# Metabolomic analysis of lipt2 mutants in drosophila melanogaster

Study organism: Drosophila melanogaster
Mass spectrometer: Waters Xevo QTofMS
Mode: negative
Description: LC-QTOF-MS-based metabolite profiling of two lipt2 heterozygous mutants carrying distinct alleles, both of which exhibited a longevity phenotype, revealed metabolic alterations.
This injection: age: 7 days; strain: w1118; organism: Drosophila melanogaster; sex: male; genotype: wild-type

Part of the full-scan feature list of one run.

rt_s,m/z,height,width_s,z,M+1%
7,188.972,1.1e1,6,-,-
8,168.826,2.0e0,5,-,-
12,242.968,8.1e0,4,-,-
12,72.945,2.0e0,6,-,-
15,240.970,1.3e1,5,-,-
15,91.005,4.1e0,8,-,-
15,105.022,2.0e0,7,-,-
16,128.964,7.1e0,6,-,-
18,102.961,3.0e0,5,-,-
21,128.960,1.4e1,6,-,-
21,257.068,8.1e0,3,-,-
24,109.042,1.2e1,3,-,-
24,156.023,7.3e0,5,-,-
24,168.080,7.1e0,5,-,-
25,106.044,1.1e1,7,-,-
25,105.036,7.1e0,6,-,-
26,74.024,1.5e1,6,-,-
26,79.958,7.1e0,3,-,-
27,87.012,1.5e1,4,-,-
28,151.061,1.5e1,4,-,-
28,100.042,6.1e0,6,-,-
29,129.019,1.2e1,6,-,-
29,316.122,5.1e0,6,-,-
30,422.157,1.3e1,5,-,-
30,570.195,1.2e1,7,-,-
30,213.016,6.5e0,4,-,-
31,151.065,1.0e1,6,-,-
31,827.283,9.1e0,6,-,-
31,707.242,9.0e0,5,-,-
31,425.144,8.1e0,6,-,-
31,117.081,9.1e0,3,-,-
31,828.269,4.2e0,6,-,-
33,464.094,9.1e0,6,-,-
33,458.116,6.1e0,6,-,-
34,142.017,8.1e0,5,-,-
36,113.033,5.1e0,8,-,-
36,302.999,3.0e0,6,-,-
38,244.963,4.1e0,6,-,-
38,118.919,9.1e0,8,-,-
39,128.961,7.1e0,6,-,-
40,128.009,3.0e0,3,-,-
40,239.074,6.1e0,6,-,-
40,60.015,4.1e0,5,-,-
41,147.086,3.0e0,5,-,-
42,112.987,1.5e1,13,-,-
42,150.052,4.1e0,7,-,-
43,240.974,1.3e1,11,-,-
43,151.025,4.1e0,4,-,-
44,387.115,6.1e0,4,-,-
45,114.059,1.3e1,8,-,-
45,131.092,9.1e0,11,-,-
45,71.013,5.8e0,4,-,-
45,242.974,9.1e0,9,-,-
47,351.048,1.5e1,4,-,-
47,240.974,1.3e1,11,-,-
47,289.048,9.6e0,5,-,-
48,255.543,3.0e0,6,-,-
49,60.017,4.1e0,10,-,-
49,376.104,1.5e1,7,-,-
52,401.135,1.0e1,10,-,-
52,438.086,9.1e0,6,-,-
52,147.355,6.6e0,5,-,-
52,61.018,3.0e0,6,-,-
52,101.024,9.4e0,5,-,-
53,168.028,1.5e1,8,-,-
53,146.932,3.0e0,6,-,-
54,214.033,6.3e0,6,-,-
54,117.024,5.1e0,7,-,-
54,98.029,5.1e0,5,-,-
55,214.038,1.2e1,6,-,-
55,226.994,8.8e0,3,-,-
56,99.008,4.1e0,6,-,-
56,202.991,1.4e1,6,-,-
57,112.984,9.0e0,9,-,-
57,91.007,4.5e0,6,-,-
57,244.963,3.0e0,7,-,-
57,253.964,3.0e0,3,-,-
59,142.973,1.0e1,6,-,-
59,140.015,9.9e0,5,-,-
61,101.028,1.5e1,6,-,-
61,131.033,1.1e1,5,-,-
61,149.050,1.6e1,6,-,-
61,294.920,6.1e0,6,-,-
61,85.028,5.1e0,5,-,-
62,72.993,7.1e0,4,-,-
63,103.006,6.9e0,11,-,-
64,179.051,1.2e1,9,-,-
65,179.057,1.1e1,8,-,-
65,307.996,3.0e0,4,-,-
65,548.924,3.0e0,6,-,-
66,154.928,1.4e1,3,-,-
66,126.999,1.2e1,7,-,-
66,74.943,8.9e0,5,-,-
66,511.060,5.1e0,4,-,-
66,87.045,3.0e0,7,-,-
67,60.020,6.0e0,13,-,-
67,130.020,4.1e0,6,-,-
68,242.966,6.1e0,5,-,-
68,185.020,2.0e0,4,-,-
68,376.103,7.8e0,4,-,-
69,198.998,1.1e1,8,-,-
69,105.016,5.0e0,4,-,-
69,168.990,3.1e0,6,-,-
70,124.010,1.2e1,9,-,-
70,131.039,6.1e0,4,-,-
70,231.007,4.1e0,6,-,-
70,451.050,1.0e1,6,-,-
70,295.002,9.1e0,3,-,-
70,116.975,8.1e0,8,-,-
70,115.007,7.1e0,7,-,-
72,209.997,7.1e0,5,-,-
72,83.017,5.4e0,7,-,-
73,71.015,1.1e1,8,-,-
73,57.037,5.5e0,8,-,-
74,170.835,7.1e0,6,-,-
74,365.048,6.1e0,6,-,-
76,179.056,1.0e1,6,-,-
77,173.269,3.0e0,6,-,-
77,240.978,1.2e1,5,-,-
78,242.961,1.0e1,3,-,-
79,60.018,6.6e0,7,-,-
79,168.044,3.0e0,6,-,-
80,170.840,4.1e0,8,-,-
80,87.044,3.0e0,8,-,-
80,70.947,3.0e0,7,-,-
81,140.021,4.1e0,4,-,-
81,236.084,4.1e0,4,-,-
82,188.970,7.1e0,4,-,-
84,90.998,2.4e0,8,-,-
84,319.042,5.1e0,6,-,-
88,168.842,3.9e0,8,-,-
89,61.989,7.8e0,3,-,-
89,201.027,1.0e1,4,-,-
89,140.014,7.1e0,10,-,-
89,128.005,3.0e0,6,-,-
91,253.078,7.1e0,8,-,-
91,242.962,8.1e0,6,-,-
92,112.990,1.3e1,6,-,-
92,78.963,1.0e1,6,-,-
93,226.997,9.1e0,7,-,-
94,258.056,9.1e0,4,-,-
94,244.969,5.1e0,5,-,-
96,243.961,3.0e0,5,-,-
97,240.972,1.3e1,4,-,-
98,142.972,1.5e1,6,-,-
100,182.972,3.0e0,6,-,-
100,70.945,3.0e0,11,-,-
101,337.075,1.5e1,5,-,-
101,218.005,8.1e0,4,-,-
103,314.998,2.0e0,7,-,-
103,60.020,5.1e0,11,-,-
108,242.971,1.3e1,8,-,-
108,244.970,4.6e0,5,-,-
112,60.016,6.1e0,3,-,-
112,226.959,3.0e0,7,-,-
115,240.973,1.2e1,6,-,-
115,142.019,9.1e0,9,-,-
115,284.996,4.1e0,7,-,-
116,78.965,3.0e0,4,-,-
119,78.960,4.1e0,10,-,-
119,128.967,6.1e0,9,-,-
120,187.017,3.0e0,7,-,-
120,201.033,3.0e0,4,-,-
122,218.009,7.9e0,9,-,-
125,142.018,1.3e1,5,-,-
126,228.173,4.9e0,5,-,-
129,105.018,5.1e0,4,-,-
129,73.032,2.0e0,7,-,-
131,201.027,5.1e0,4,-,-
136,203.988,3.0e0,8,-,-
138,102.960,2.0e0,6,-,-
140,128.960,8.1e0,5,-,-
141,338.070,1.4e1,4,-,-
142,240.973,1.4e1,11,-,-
143,657.124,4.1e0,3,-,-
145,78.961,5.1e0,16,-,-
145,201.028,5.1e0,7,-,-
146,142.053,2.0e0,4,-,-
148,96.959,7.1e0,5,-,-
149,91.004,3.0e0,5,-,-
150,102.958,4.1e0,4,-,-
150,128.038,3.0e0,4,-,-
152,142.021,6.1e0,5,-,-
152,179.056,3.0e0,5,-,-
154,128.963,7.6e0,3,-,-
154,60.018,5.1e0,7,-,-
156,244.967,9.5e0,5,-,-
158,116.973,5.1e0,3,-,-
158,144.976,4.1e0,3,-,-
161,102.960,3.0e0,3,-,-
161,266.089,1.2e1,3,-,-
166,142.019,7.1e0,6,-,-
166,128.960,6.1e0,10,-,-
166,231.025,3.0e0,6,-,-
167,295.134,1.2e1,3,-,-
167,142.972,1.2e1,4,-,-
167,103.037,2.0e0,6,-,-
167,184.958,2.0e0,6,-,-
168,218.013,1.0e1,6,-,-
168,158.985,7.1e0,8,-,-
